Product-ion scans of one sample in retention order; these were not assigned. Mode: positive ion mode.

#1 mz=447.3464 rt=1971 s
141.047 <791> 289.096 <1000> 307.142 <509> 335.097 <49> 343.161 <56> 387.311 <50> 391.141 <190> 401.456 <41> 429.312 <236> 431.059 <886> 432.162 <59>

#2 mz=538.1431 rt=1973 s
104.107 <1000> 149.045 <284> 151.042 <64> 184.073 <181> 223.063 <153> 281.051 <269> 282.052 <103> 283.048 <251> 299.062 <346> 300.061 <106> 301.058 <341> 417.036 <185> 419.855 <74> 478.864 <77>

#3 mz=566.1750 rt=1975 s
195.030 <103> 281.242 <100> 300.113 <147> 370.360 <113> 493.304 <101> 505.404 <95> 507.246 <135> 509.405 <334> 521.872 <1000> 522.577 <187> 547.805 <118> 548.696 <471> 549.470 <495> 550.403 <203>

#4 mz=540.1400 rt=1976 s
298.998 <54> 477.423 <127> 495.402 <125> 507.077 <90> 521.577 <76> 523.021 <1000>

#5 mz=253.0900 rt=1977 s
137.139 <45> 169.039 <75> 175.070 <67> 177.029 <71> 193.079 <221> 195.048 <682> 195.798 <48> 197.097 <90> 207.159 <135> 211.019 <898> 217.242 <208> 218.001 <47> 235.164 <1000> 236.143 <58>

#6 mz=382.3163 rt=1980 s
103.034 <1000> 175.109 <548> 322.248 <63> 336.318 <40> 337.270 <243> 364.267 <220> 365.314 <92>

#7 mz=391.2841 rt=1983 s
71.084 <112> 113.064 <357> 148.993 <947> 166.965 <182> 261.031 <220> 279.100 <1000> 373.343 <66>

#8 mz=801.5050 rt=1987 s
184.061 <93> 311.231 <198> 337.227 <927> 339.262 <78> 385.310 <303> 465.361 <107> 473.374 <73> 573.543 <87> 616.532 <103> 647.497 <188> 709.569 <142> 727.493 <303> 783.571 <1000> 784.559 <139>

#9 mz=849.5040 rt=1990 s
293.100 <145> 295.173 <92> 311.179 <303> 383.284 <84> 385.200 <736> 465.234 <114> 677.534 <82> 695.514 <188> 757.477 <93> 762.625 <104> 775.577 <192> 789.637 <80> 831.575 <1000> 832.712 <88>

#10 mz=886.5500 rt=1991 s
485.240 <791> 503.343 <47> 509.317 <1000> 626.535 <127> 701.629 <98> 799.516 <116> 812.642 <74> 850.664 <40> 868.586 <96> 869.554 <62>

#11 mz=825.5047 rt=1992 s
269.199 <47> 311.232 <99> 361.269 <153> 385.324 <244> 387.322 <49> 521.170 <48> 597.601 <72> 631.025 <52> 640.672 <122> 671.609 <130> 733.597 <79> 751.557 <120> 807.518 <1000> 808.640 <92>

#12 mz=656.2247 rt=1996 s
207.021 <85> 223.117 <209> 341.282 <51> 355.053 <343> 371.091 <1000> 431.033 <84> 445.124 <247> 485.306 <59> 551.380 <51> 593.269 <250> 598.537 <58> 611.517 <137> 638.585 <153> 639.707 <80>

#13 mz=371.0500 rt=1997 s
116.968 <149> 195.036 <1000> 268.950 <87> 310.997 <100> 329.008 <118> 353.044 <47> 371.055 <66>

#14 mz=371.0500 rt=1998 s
129.017 <108> 147.050 <94> 195.001 <227> 241.134 <139> 259.170 <414> 269.023 <47> 294.959 <131> 311.049 <130> 326.283 <41> 329.002 <1000> 353.229 <193> 355.092 <453>

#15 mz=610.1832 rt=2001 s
149.045 <159> 221.084 <273> 239.095 <128> 266.999 <60> 281.051 <149> 285.010 <261> 299.062 <188> 344.976 <56> 355.070 <1000> 400.984 <110> 415.036 <95> 418.995 <61>

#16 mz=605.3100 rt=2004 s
161.028 <69> 225.023 <209> 265.201 <220> 267.275 <76> 269.148 <123> 279.055 <111> 321.339 <49> 335.213 <207> 337.161 <154> 399.139 <1000> 400.184 <162> 545.512 <68> 547.632 <49> 587.529 <118>

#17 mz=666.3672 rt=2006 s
223.052 <44> 271.206 <68> 279.114 <93> 335.177 <94> 433.154 <61> 453.122 <88> 509.185 <399> 565.248 <123> 621.310 <1000>

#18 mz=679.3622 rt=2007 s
367.234 <278> 494.503 <336> 515.230 <250> 605.452 <272> 606.448 <635> 618.398 <249> 619.425 <508> 621.661 <278> 623.347 <316> 633.513 <413> 660.892 <764> 661.617 <1000> 662.627 <627> 670.427 <251>

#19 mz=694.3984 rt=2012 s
184.067 <117> 503.322 <62> 551.624 <394> 553.216 <57> 618.420 <55> 621.359 <1000> 622.124 <110> 630.379 <64> 631.499 <164> 637.326 <101> 648.607 <64> 649.578 <180> 675.463 <86> 676.509 <314>

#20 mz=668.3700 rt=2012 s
272.210 <40> 279.115 <43> 280.117 <57> 336.179 <49> 454.128 <62> 510.189 <168> 511.191 <262> 567.253 <108> 622.314 <134> 623.317 <1000>

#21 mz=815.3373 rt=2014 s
116.968 <426> 184.073 <560> 195.036 <1000> 630.552 <43>

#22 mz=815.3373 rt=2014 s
184.010 <107> 194.985 <1000> 629.509 <364> 630.615 <535> 796.672 <53> 797.775 <51>

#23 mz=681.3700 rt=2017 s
475.261 <77> 496.558 <84> 579.497 <65> 583.540 <105> 617.574 <177> 618.444 <84> 621.426 <377> 622.375 <1000> 623.406 <73> 635.545 <148> 636.452 <72> 639.628 <91> 662.786 <121> 663.524 <260>

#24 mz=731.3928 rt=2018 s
184.083 <872> 184.913 <229> 383.891 <311> 449.398 <157> 497.473 <151> 590.664 <391> 633.661 <325> 643.531 <170> 667.831 <148> 671.600 <189> 686.418 <462> 712.701 <160> 713.610 <1000> 714.619 <460>

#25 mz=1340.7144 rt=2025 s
705.222 <90> 719.446 <1000> 720.460 <410> 847.512 <91> 905.822 <90> 914.342 <107> 1006.347 <100> 1060.000 <94> 1083.598 <76> 1212.124 <95> 1223.603 <73> 1278.307 <178> 1281.380 <86> 1285.565 <96>

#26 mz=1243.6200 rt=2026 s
510.271 <85> 621.386 <519> 622.340 <1000> 623.337 <433> 663.216 <84> 841.661 <150> 863.614 <80> 949.439 <73> 1148.136 <62> 1156.642 <84> 1183.485 <132> 1207.314 <50> 1211.701 <65> 1226.267 <71>

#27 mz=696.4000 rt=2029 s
511.487 <133> 621.331 <1000> 622.522 <125> 623.405 <129> 633.548 <75> 651.446 <63> 678.458 <131> 679.428 <66>

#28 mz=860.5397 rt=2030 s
120.966 <101> 184.073 <878> 185.075 <77> 207.998 <1000> 239.004 <81> 260.930 <57> 453.340 <58> 505.676 <55> 509.164 <56> 551.128 <62> 603.479 <59> 653.546 <172> 675.531 <243> 773.500 <247>

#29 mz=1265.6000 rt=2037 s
643.325 <557> 644.316 <1000> 645.320 <610>

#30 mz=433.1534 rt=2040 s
215.103 <66> 223.011 <71> 244.968 <99> 279.089 <229> 321.009 <296> 335.190 <55> 377.105 <1000>

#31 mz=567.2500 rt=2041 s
215.143 <162> 216.147 <167> 223.052 <210> 224.055 <205> 271.205 <184> 272.209 <229> 273.212 <172> 279.114 <185> 280.118 <224> 454.125 <178> 455.128 <321> 510.187 <170> 511.190 <600> 567.253 <1000>

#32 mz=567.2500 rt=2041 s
272.203 <64> 273.209 <55> 335.205 <59> 336.169 <78> 337.215 <90> 455.167 <60> 510.237 <249> 511.230 <1000> 511.859 <43> 522.186 <171>

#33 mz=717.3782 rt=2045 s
184.040 <177> 505.483 <113> 574.553 <137> 576.601 <126> 610.395 <114> 619.672 <722> 629.664 <217> 654.324 <172> 657.591 <242> 659.189 <110> 661.522 <207> 674.620 <113> 699.728 <1000> 700.674 <287>

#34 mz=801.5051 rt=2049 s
184.082 <82> 311.296 <144> 337.243 <703> 361.240 <65> 385.277 <339> 465.285 <91> 573.585 <118> 616.547 <58> 643.437 <88> 647.608 <112> 709.544 <134> 727.488 <270> 745.564 <80> 783.585 <1000>

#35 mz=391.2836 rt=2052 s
113.072 <350> 148.945 <1000> 166.937 <219> 261.019 <211> 279.086 <989> 279.711 <55> 373.247 <76>

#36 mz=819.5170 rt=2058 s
95.086 <40> 98.985 <43> 184.073 <1000> 185.077 <109> 269.223 <41> 311.236 <65> 337.273 <118> 338.276 <52> 385.271 <58> 482.237 <43>

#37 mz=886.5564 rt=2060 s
485.227 <1000> 509.256 <950> 625.789 <149> 626.681 <303> 683.599 <112> 701.629 <836> 799.607 <973> 812.550 <464> 826.751 <237> 828.594 <97> 860.751 <110> 867.748 <105> 868.555 <592> 869.577 <255>

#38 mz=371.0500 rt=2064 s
128.997 <135> 147.023 <104> 194.989 <254> 241.111 <158> 259.146 <360> 268.722 <58> 294.972 <96> 311.107 <121> 329.010 <1000> 353.137 <261> 355.101 <384>

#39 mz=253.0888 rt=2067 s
59.075 <341> 168.980 <144> 175.023 <55> 177.060 <56> 179.124 <48> 193.109 <155> 194.957 <469> 197.193 <97> 207.204 <109> 210.930 <735> 211.843 <60> 217.138 <184> 235.199 <1000> 236.056 <45>

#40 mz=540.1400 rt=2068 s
283.038 <62> 284.062 <63> 284.983 <101> 435.349 <75> 459.424 <120> 477.394 <561> 480.498 <82> 482.214 <112> 494.440 <136> 495.394 <327> 507.092 <302> 521.534 <146> 522.603 <695> 523.237 <1000>

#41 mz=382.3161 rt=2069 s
103.044 <1000> 175.055 <563> 337.133 <236> 364.221 <211> 365.144 <109>

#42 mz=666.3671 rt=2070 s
223.052 <43> 271.206 <73> 279.114 <89> 335.177 <101> 433.153 <62> 453.122 <85> 509.184 <395> 565.248 <119> 621.310 <1000>

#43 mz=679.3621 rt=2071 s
491.466 <163> 494.597 <224> 506.448 <174> 589.506 <234> 591.835 <218> 605.451 <303> 615.551 <186> 619.501 <283> 620.713 <244> 634.467 <255> 643.659 <440> 660.588 <558> 661.510 <1000> 662.527 <640>

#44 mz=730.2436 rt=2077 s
206.984 <58> 223.037 <186> 281.020 <134> 297.094 <155> 341.017 <67> 355.047 <389> 371.088 <618> 429.090 <992> 445.120 <1000> 519.147 <100> 651.199 <49> 667.091 <453>

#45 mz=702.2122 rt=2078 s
206.931 <74> 222.986 <219> 281.132 <67> 297.170 <125> 355.198 <243> 371.097 <469> 429.073 <599> 445.136 <1000> 519.165 <113> 651.206 <72> 657.458 <81> 666.603 <107> 667.277 <771> 684.682 <135>

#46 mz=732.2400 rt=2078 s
184.112 <370> 223.036 <231> 355.098 <302> 357.158 <271> 371.068 <371> 372.145 <312> 373.127 <453> 429.117 <363> 430.109 <321> 431.189 <1000> 445.139 <434> 446.096 <381> 447.152 <923> 669.021 <881>

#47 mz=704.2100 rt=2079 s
184.079 <224> 297.123 <160> 355.150 <127> 357.133 <179> 371.226 <199> 372.198 <186> 373.206 <242> 429.128 <171> 431.145 <359> 445.279 <302> 446.251 <375> 447.134 <462> 669.136 <1000> 686.330 <271>

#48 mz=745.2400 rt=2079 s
184.119 <706> 360.283 <780> 361.273 <232> 409.320 <347> 443.497 <306> 579.583 <225> 643.555 <233> 646.208 <388> 647.576 <592> 681.560 <284> 685.577 <222> 726.708 <483> 727.587 <1000> 728.906 <449>

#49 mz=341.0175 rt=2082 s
209.147 <91> 265.208 <78> 267.092 <185> 275.344 <75> 281.216 <249> 295.238 <118> 296.120 <117> 298.218 <69> 299.205 <98> 305.364 <518> 323.170 <1000> 324.362 <235> 325.004 <865> 326.051 <425>

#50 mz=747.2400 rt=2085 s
184.000 <1000> 185.059 <50> 463.200 <73> 489.993 <56> 603.562 <76> 649.567 <180> 704.712 <41> 728.730 <115> 729.642 <238> 730.584 <62>

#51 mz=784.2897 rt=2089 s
184.021 <668> 337.330 <209> 364.387 <182> 421.372 <360> 455.224 <185> 473.360 <818> 474.407 <266> 599.589 <1000> 643.539 <471> 647.600 <194> 697.646 <188> 724.474 <402> 725.560 <187> 766.570 <520>

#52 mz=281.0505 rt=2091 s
105.072 <59> 111.065 <40> 149.100 <76> 151.144 <62> 207.148 <90> 221.138 <227> 223.112 <58> 235.115 <123> 239.190 <86> 245.188 <190> 253.278 <47> 262.269 <76> 263.209 <1000> 264.131 <56>

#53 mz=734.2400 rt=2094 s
184.014 <796> 357.090 <267> 359.081 <259> 373.046 <616> 374.120 <322> 431.080 <751> 432.167 <419> 433.135 <955> 446.262 <270> 447.155 <1000> 448.179 <492> 449.098 <907> 670.272 <260> 671.127 <993>

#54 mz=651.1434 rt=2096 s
221.082 <772> 341.319 <859> 367.302 <358> 429.071 <419> 445.204 <254> 489.187 <354> 575.281 <235> 577.549 <241> 587.677 <381> 593.513 <364> 595.334 <990> 605.573 <266> 633.448 <1000> 634.431 <318>

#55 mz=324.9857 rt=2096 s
123.073 <60> 151.173 <71> 251.182 <89> 265.198 <127> 267.142 <80> 279.160 <258> 280.163 <75> 283.155 <118> 284.103 <66> 289.250 <173> 297.216 <61> 306.239 <238> 307.182 <1000> 308.172 <91>

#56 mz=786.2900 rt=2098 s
183.970 <577> 447.250 <69> 450.362 <103> 475.281 <77> 505.353 <287> 578.624 <78> 601.635 <1000> 645.711 <140> 661.570 <126> 669.026 <81> 726.555 <118> 767.675 <119> 768.615 <370> 769.529 <70>

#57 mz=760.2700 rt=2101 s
184.016 <1000> 281.003 <139> 283.087 <74> 355.122 <67> 371.089 <54> 429.135 <79> 431.104 <136> 473.271 <135> 503.180 <61> 504.120 <92> 505.170 <136> 575.581 <304> 741.773 <61> 742.687 <108>

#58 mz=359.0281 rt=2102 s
93.072 <67> 203.175 <65> 270.992 <103> 272.974 <105> 287.007 <644> 288.006 <240> 289.004 <1000> 329.197 <74> 343.034 <95>

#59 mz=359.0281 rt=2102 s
187.074 <150> 201.171 <217> 211.239 <181> 267.238 <230> 268.871 <915> 269.976 <202> 270.972 <967> 285.201 <138> 299.078 <168> 300.941 <205> 313.248 <313> 314.266 <842> 317.125 <131> 341.219 <1000>

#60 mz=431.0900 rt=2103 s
98.984 <688> 149.045 <668> 150.043 <91> 151.041 <225> 167.055 <113> 225.043 <78> 326.984 <247> 341.017 <125> 342.019 <94> 343.015 <679> 344.993 <57> 359.027 <164> 360.029 <140> 361.026 <1000>

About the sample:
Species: Mus musculus
Mass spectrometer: LTQ Orbitrap Velos
Method: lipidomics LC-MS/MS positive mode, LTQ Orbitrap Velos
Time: 7 days
Material: lung
Study: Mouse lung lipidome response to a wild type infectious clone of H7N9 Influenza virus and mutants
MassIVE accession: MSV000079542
